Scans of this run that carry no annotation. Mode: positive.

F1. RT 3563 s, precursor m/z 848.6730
(183.9767,999)
(649.6527,60)
(663.6686,99)
(665.7552,47)
(706.6702,77)
(707.6636,576)
(747.5450,270)
(766.6588,136)
(788.6316,41)
(789.7225,400)
(790.7661,251)
(810.7732,77)
(830.7441,100)
(831.7986,93)

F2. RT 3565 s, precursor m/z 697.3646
(305.2705,168)
(323.2660,999)
(339.9723,262)
(678.0556,22)
(678.9620,63)
(680.2238,778)

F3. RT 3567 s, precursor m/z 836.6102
(146.9816,961)
(184.0731,528)
(265.2520,28)
(293.2830,25)
(467.2530,59)
(495.2839,24)
(631.5647,543)
(653.5462,999)
(777.5392,262)
(836.6137,108)

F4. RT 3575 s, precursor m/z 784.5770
(184.0165,114)
(600.6571,31)
(601.6485,125)
(643.6880,553)
(702.4340,47)
(723.7197,30)
(724.7066,320)
(725.6367,999)

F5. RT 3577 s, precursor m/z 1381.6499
(773.8165,419)
(775.1533,237)
(794.8300,250)
(810.8003,509)
(811.7533,420)
(815.5848,999)
(854.6635,252)
(1016.6132,234)
(1197.9205,296)
(1229.9202,299)
(1322.4548,375)
(1346.2823,405)
(1363.0311,463)
(1364.2349,428)

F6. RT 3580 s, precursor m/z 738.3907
(163.9021,24)
(295.3186,35)
(378.3702,53)
(400.2709,58)
(414.3823,30)
(459.2867,21)
(575.6390,32)
(597.6497,34)
(615.6721,38)
(695.5362,999)
(720.6970,33)

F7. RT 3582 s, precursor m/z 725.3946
(361.2592,119)
(362.2612,145)
(364.2529,692)
(365.2535,562)
(386.3221,150)
(579.5701,100)
(600.6241,372)
(601.6479,999)
(605.6152,115)
(627.5924,797)
(666.6102,222)
(681.6149,721)
(682.5380,450)
(707.6771,267)

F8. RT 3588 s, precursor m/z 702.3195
(339.2837,240)
(364.2481,999)
(390.3510,32)
(392.2631,47)
(684.5735,149)

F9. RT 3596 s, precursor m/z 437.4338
(345.3737,52)
(347.4180,30)
(363.3813,145)
(365.4095,40)
(383.4125,999)

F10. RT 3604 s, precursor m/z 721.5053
(124.9995,23)
(184.0730,999)
(185.0766,209)
(186.0775,54)
(371.0463,175)
(372.0498,66)

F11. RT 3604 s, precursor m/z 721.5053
(184.0127,999)
(184.9871,191)
(186.0630,35)
(364.2977,62)
(371.0426,466)
(372.0351,151)
(581.6573,38)
(597.5918,49)
(598.6655,34)
(623.6110,26)
(663.6721,21)
(704.7331,76)
(705.6567,46)

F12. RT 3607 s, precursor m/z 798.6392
(184.0176,387)
(184.9768,35)
(656.9647,65)
(657.7105,999)
(738.6833,35)
(739.6367,98)
(755.6125,24)

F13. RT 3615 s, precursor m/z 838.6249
(184.0118,650)
(653.6474,612)
(654.6046,45)
(655.6583,119)
(751.6932,20)
(756.7345,31)
(778.6670,199)
(779.6578,999)
(780.5688,42)
(791.8061,24)
(820.7469,32)

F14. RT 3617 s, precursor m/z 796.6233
(184.0264,718)
(528.4470,29)
(654.8454,43)
(655.6997,999)
(735.6686,29)
(736.6942,311)
(737.6715,236)
(752.6813,37)

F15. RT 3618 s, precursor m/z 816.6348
(184.0070,999)
(185.0043,269)
(186.0044,83)
(605.6814,24)
(631.6967,282)
(675.6471,23)
(693.5830,32)
(757.6115,182)
(773.7578,61)

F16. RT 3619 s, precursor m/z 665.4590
(311.2935,27)
(496.2692,46)
(497.2711,54)
(551.3269,31)
(552.3314,359)
(553.3344,677)
(608.3937,239)
(609.3967,999)
(665.4550,402)

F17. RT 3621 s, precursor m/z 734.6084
(184.0193,999)
(184.8352,23)
(593.6172,136)
(636.5991,28)

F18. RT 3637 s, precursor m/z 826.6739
(120.9658,84)
(125.0000,34)
(164.0077,65)
(184.0729,999)
(185.0764,62)
(186.0786,31)
(222.0134,128)
(487.2219,51)
(605.5531,55)
(627.5342,52)
(643.5839,70)
(685.5506,87)
(767.5751,40)
(783.5262,102)

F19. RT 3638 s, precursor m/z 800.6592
(183.9553,999)
(184.9369,164)
(185.9462,38)
(615.7472,28)
(620.6034,76)
(658.6436,35)
(659.7115,292)
(677.6687,25)
(740.7522,33)
(741.6603,40)
(757.5125,192)
(758.6002,23)
(781.8240,23)
(782.7199,358)

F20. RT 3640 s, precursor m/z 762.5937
(183.9765,999)
(184.9607,116)
(185.9976,23)
(294.2650,127)
(577.5772,33)
(621.6693,67)
(663.5961,23)

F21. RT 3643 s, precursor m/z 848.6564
(124.9997,8)
(184.0732,282)
(848.6572,999)

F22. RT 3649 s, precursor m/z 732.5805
(183.9819,106)
(339.2969,146)
(340.3201,205)
(341.3035,127)
(364.2810,471)
(365.2839,662)
(366.2808,335)
(367.3234,118)
(368.3344,191)
(369.3539,120)
(392.3339,609)
(393.3256,999)
(394.3011,559)
(714.6431,460)

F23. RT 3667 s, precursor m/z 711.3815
(319.3619,230)
(337.3537,999)
(340.0224,340)
(441.4117,148)
(442.3763,162)
(470.4476,44)
(564.6116,75)
(586.6474,80)
(590.6195,468)
(591.7327,290)
(612.6713,595)
(613.6495,251)
(692.5707,60)
(694.2243,842)

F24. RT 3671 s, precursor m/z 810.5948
(184.0051,51)
(627.6498,173)
(628.7363,55)
(629.7161,275)
(630.7241,105)
(631.7296,31)
(646.7355,25)
(647.7299,120)
(648.7435,41)
(669.6565,199)
(750.8233,100)
(751.6361,999)

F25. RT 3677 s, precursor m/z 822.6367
(183.9819,999)
(554.5117,79)
(639.6758,24)
(642.7369,33)
(681.6675,440)
(699.3982,21)
(724.6697,38)
(762.7359,44)
(763.6613,410)
(804.6901,28)

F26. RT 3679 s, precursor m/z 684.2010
(147.0655,97)
(149.0447,251)
(207.0322,101)
(221.0841,443)
(225.0427,251)
(239.0948,125)
(281.0509,186)
(285.0095,153)
(299.0614,118)
(341.0173,999)
(355.0698,671)
(359.0282,687)
(400.9841,149)
(429.0881,398)

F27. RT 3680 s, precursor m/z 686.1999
(149.0446,462)
(221.0841,621)
(225.0427,362)
(341.0172,959)
(342.0176,501)
(343.0152,999)
(355.0698,541)
(356.0703,296)
(357.0672,645)
(359.0284,598)
(360.0283,380)
(361.0258,693)
(429.0887,221)
(431.0858,513)

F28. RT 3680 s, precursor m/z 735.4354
(184.0338,588)
(185.0616,47)
(322.0333,234)
(361.4404,362)
(379.4619,999)
(589.6487,120)
(592.7138,59)
(593.6755,178)
(594.6785,166)
(611.6469,241)
(615.7260,45)
(637.7564,76)
(717.7755,151)
(718.4818,346)

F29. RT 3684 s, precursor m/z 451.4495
(359.4335,50)
(377.4656,165)
(379.4583,36)
(397.4787,999)

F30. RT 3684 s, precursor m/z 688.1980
(149.0448,347)
(221.0840,409)
(223.0800,346)
(341.0176,322)
(342.0180,359)
(343.0150,999)
(344.0152,370)
(345.0133,370)
(357.0674,599)
(359.0601,270)
(361.0260,665)
(362.0266,348)
(363.0224,301)
(431.0864,274)

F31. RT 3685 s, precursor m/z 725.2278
(361.3455,292)
(362.2965,119)
(364.2159,999)
(365.2808,469)
(578.7549,133)
(600.5820,353)
(601.6243,140)
(627.6218,87)
(665.3356,100)
(666.5919,384)
(681.5977,415)
(682.5678,116)
(706.7848,193)
(707.6292,238)

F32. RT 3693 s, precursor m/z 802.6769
(184.0348,229)
(442.4040,26)
(640.7302,999)
(661.6646,60)
(679.7444,28)
(759.6420,357)
(760.6570,34)

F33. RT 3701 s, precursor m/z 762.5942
(183.9721,999)
(184.9424,128)
(185.9307,39)
(322.3115,93)
(577.6248,102)
(621.6403,23)
(638.5709,36)
(663.5386,31)
(744.4572,29)

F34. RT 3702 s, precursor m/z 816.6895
(124.9996,42)
(184.0731,999)
(185.0766,278)
(186.0774,163)

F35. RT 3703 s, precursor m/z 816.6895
(183.9999,999)
(184.9930,331)
(186.0168,222)
(631.6749,292)
(675.7909,23)
(757.5850,134)
(758.8106,28)
(773.7668,59)
(795.2596,27)
(798.7640,219)
(799.8459,24)

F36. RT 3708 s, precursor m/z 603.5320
(93.0694,129)
(95.0851,580)
(97.1008,344)
(107.0852,153)
(109.1008,437)
(111.1166,171)
(121.1009,416)
(123.1166,180)
(135.1166,452)
(149.1322,231)
(247.2418,206)
(264.2682,166)
(265.2524,376)
(603.5286,999)

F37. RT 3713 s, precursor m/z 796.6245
(183.9983,29)
(264.2206,32)
(591.6542,21)
(604.6413,45)
(616.6533,920)
(618.6252,97)
(634.6423,386)
(655.5932,39)
(736.7578,190)
(737.5880,999)
(738.3262,29)
(753.5643,49)

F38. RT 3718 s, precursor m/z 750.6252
(146.9818,33)
(184.0731,999)
(185.0766,250)
(186.0775,91)
(626.5833,293)

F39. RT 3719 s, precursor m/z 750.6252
(183.9819,999)
(184.9842,265)
(185.9815,104)
(364.2675,60)
(387.2746,25)
(390.2889,30)
(609.6198,29)
(626.6516,278)
(707.6277,27)
(732.7249,21)

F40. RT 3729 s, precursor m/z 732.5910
(183.9844,217)
(339.2249,21)
(340.2953,47)
(364.2427,22)
(365.2679,29)
(366.2904,22)
(392.2927,122)
(393.2903,169)
(394.3019,114)
(591.5947,999)
(714.6456,69)

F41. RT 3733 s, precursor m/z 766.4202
(120.9658,242)
(135.1165,50)
(146.9815,252)
(164.0080,400)
(184.0730,999)
(279.2675,81)
(293.2827,59)
(307.2995,66)
(561.5231,59)
(603.5735,118)
(625.5587,103)
(668.4734,156)
(707.4973,202)
(723.5284,372)

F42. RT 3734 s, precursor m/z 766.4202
(184.0384,101)
(400.3436,35)
(406.3329,44)
(414.3365,33)
(603.7624,44)
(625.6464,185)
(641.7536,36)
(642.7805,37)
(643.7476,38)
(668.6192,139)
(707.6150,691)
(723.6685,999)
(748.7762,64)
(749.6800,36)

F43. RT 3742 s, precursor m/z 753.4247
(361.3032,192)
(362.2862,228)
(364.4193,91)
(365.2902,87)
(392.3340,827)
(393.3390,669)
(414.3533,162)
(612.6272,274)
(628.6823,303)
(629.7108,425)
(655.7082,187)
(709.6071,999)
(710.6070,856)
(735.6777,303)

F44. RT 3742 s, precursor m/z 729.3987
(334.4103,115)
(335.3853,116)
(342.1044,156)
(351.2157,171)
(353.4343,631)
(366.2898,104)
(390.2568,345)
(391.4094,380)
(588.6971,98)
(631.4667,171)
(669.6006,429)
(670.5521,98)
(712.1303,999)
(712.9267,191)

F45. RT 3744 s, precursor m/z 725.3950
(340.0479,217)
(351.3885,999)
(706.3055,20)
(708.3060,573)

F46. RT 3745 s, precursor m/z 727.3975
(169.0867,24)
(179.1968,20)
(235.1909,24)
(340.1127,86)
(341.1894,85)
(342.1412,173)
(351.4127,999)
(369.6702,20)
(631.7092,26)
(655.0269,33)
(668.6635,43)
(691.6825,26)
(709.9878,467)
(710.5961,660)

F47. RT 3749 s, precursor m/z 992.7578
(608.6294,33)
(668.7751,999)
(810.7419,76)
(829.7062,90)
(830.7360,717)
(851.2695,42)
(868.5870,48)
(932.8432,91)
(934.6124,40)
(948.6693,31)
(957.1777,57)
(974.9222,175)
(975.9166,85)
(983.4779,42)

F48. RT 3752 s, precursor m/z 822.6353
(97.1008,26)
(120.9659,46)
(124.9996,33)
(146.9816,179)
(164.0080,67)
(184.0730,999)
(262.2526,26)
(617.5854,113)
(639.5677,82)
(659.5957,78)
(681.5792,67)
(763.5592,187)

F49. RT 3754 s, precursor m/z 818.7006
(183.9976,999)
(185.0069,330)
(186.0133,166)
(434.3682,74)
(619.7257,41)
(633.6420,752)
(655.8086,63)
(656.7446,245)
(677.7301,25)
(759.6290,239)
(775.6017,46)
(800.7667,140)

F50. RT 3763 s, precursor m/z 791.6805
(183.9867,999)
(184.9446,229)
(185.9789,59)
(605.6141,78)
(606.6008,812)
(650.6716,28)
(732.6387,24)
(773.8178,65)
(791.6708,99)

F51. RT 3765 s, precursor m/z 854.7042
(104.1072,22)
(120.9659,51)
(124.9995,57)
(146.9816,33)
(164.0072,21)
(184.0729,999)
(185.0767,59)
(186.0775,28)
(207.9989,24)

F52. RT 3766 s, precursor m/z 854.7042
(183.9953,133)
(655.5848,374)
(669.5976,71)
(674.6956,88)
(713.7305,165)
(753.7753,64)
(772.7075,61)
(794.4849,92)
(795.6518,777)
(796.7772,426)
(811.6581,353)
(836.6988,438)
(837.8082,80)
(854.7127,999)

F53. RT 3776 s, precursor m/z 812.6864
(264.2465,33)
(265.2569,24)
(619.7242,53)
(620.7933,30)
(630.7414,212)
(631.7199,999)
(632.6818,636)
(633.6990,102)
(634.6890,62)
(648.7423,86)
(649.7172,456)
(650.7032,278)
(752.6672,78)
(753.6543,85)

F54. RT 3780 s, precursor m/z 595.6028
(310.3679,999)
(311.3357,553)
(312.3253,82)
(327.3662,155)
(328.3723,285)
(329.3805,131)
(576.6751,44)
(577.6660,137)

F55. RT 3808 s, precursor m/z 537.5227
(98.9993,63)
(126.9722,71)
(140.9839,91)
(155.0435,123)
(169.0214,102)
(183.0909,61)
(225.1422,192)
(239.1548,89)
(263.1928,180)
(281.1788,538)
(297.2071,175)
(519.5363,102)
(520.2419,62)
(537.5306,999)

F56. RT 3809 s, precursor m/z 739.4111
(340.0773,194)
(347.4001,298)
(365.3391,999)
(592.7374,203)
(593.7260,83)
(614.7272,276)
(615.7891,67)
(618.6656,243)
(619.7066,118)
(640.7429,191)
(641.6978,114)
(679.6060,61)
(721.2039,84)
(722.3488,558)

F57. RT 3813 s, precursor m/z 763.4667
(183.9687,449)
(185.0010,63)
(282.9986,91)
(321.9827,225)
(389.3994,396)
(407.3889,999)
(506.1018,123)
(507.1333,77)
(508.1339,78)
(621.6436,86)
(622.6337,79)
(665.5908,65)
(745.7962,111)
(746.4246,272)

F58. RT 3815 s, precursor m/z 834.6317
(361.2628,130)
(446.3846,22)
(474.4216,999)
(693.6595,59)
(816.6792,119)

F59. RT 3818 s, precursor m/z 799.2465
(183.9957,835)
(185.1078,38)
(591.6266,34)
(615.7306,30)
(618.7285,32)
(657.7139,107)
(658.7170,69)
(738.7108,188)
(739.6882,999)
(740.7797,200)
(755.5418,46)
(780.7604,64)
(781.7448,84)
(782.7861,21)

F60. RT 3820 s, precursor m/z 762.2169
(183.9964,779)
(185.0222,121)
(281.0210,107)
(282.0396,82)
(283.0267,172)
(431.1130,88)
(433.1418,66)
(504.2411,67)
(505.1365,182)
(506.2184,116)
(507.1408,182)
(619.7301,107)
(620.7059,999)
(621.6750,274)

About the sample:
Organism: Homo sapiens
Mass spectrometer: LTQ Orbitrap Velos
Preparation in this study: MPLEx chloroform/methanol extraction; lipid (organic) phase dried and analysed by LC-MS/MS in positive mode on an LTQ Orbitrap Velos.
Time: 7 hours
Method: lipidomics, positive mode
Material: Calu-3 2B4 cells
Treatment: MERS-CoV expressing RFP infection
Title: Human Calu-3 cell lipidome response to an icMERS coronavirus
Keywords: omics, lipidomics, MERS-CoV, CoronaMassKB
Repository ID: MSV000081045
